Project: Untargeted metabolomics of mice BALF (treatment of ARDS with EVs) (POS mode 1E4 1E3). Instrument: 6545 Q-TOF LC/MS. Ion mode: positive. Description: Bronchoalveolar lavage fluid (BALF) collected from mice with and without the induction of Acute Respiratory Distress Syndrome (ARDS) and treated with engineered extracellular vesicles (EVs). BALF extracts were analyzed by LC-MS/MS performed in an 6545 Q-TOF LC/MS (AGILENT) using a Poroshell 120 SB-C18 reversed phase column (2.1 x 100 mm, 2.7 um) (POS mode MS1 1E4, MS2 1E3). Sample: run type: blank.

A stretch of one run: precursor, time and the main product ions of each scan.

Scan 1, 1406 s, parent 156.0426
Mz 156.044, h 100;
Mz 120.952, h 49;
Mz 119.955, h 41;
Mz 123.894, h 37;
Mz 80.964, h 36;
Mz 121.944, h 27;
Mz 78.983, h 24;
Mz 80.931, h 22;
Mz 146.913, h 22;
Mz 84.960, h 22

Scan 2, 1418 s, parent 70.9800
Mz 71.049, h 100;
Mz 70.981, h 24;
Mz 71.088, h 3

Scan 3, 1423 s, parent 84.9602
Mz 84.960, h 100;
Mz 56.965, h 15;
Mz 56.993, h 1

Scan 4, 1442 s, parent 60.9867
Mz 61.039, h 100;
Mz 61.028, h 50;
Mz 60.959, h 13;
Mz 60.985, h 6;
Mz 61.435, h 1;
Mz 61.076, h 1

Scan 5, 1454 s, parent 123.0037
Mz 123.004, h 100;
Mz 95.009, h 61;
Mz 104.965, h 11;
Mz 93.011, h 6;
Mz 94.952, h 5;
Mz 78.948, h 5;
Mz 92.992, h 4;
Mz 86.990, h 3;
Mz 105.009, h 2;
Mz 93.028, h 1

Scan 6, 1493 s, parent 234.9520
Mz 198.937, h 100;
Mz 84.960, h 43;
Mz 188.941, h 32;
Mz 110.978, h 25;
Mz 193.911, h 14;
Mz 208.926, h 13;
Mz 180.925, h 10;
Mz 216.924, h 9;
Mz 88.951, h 8;
Mz 145.016, h 6
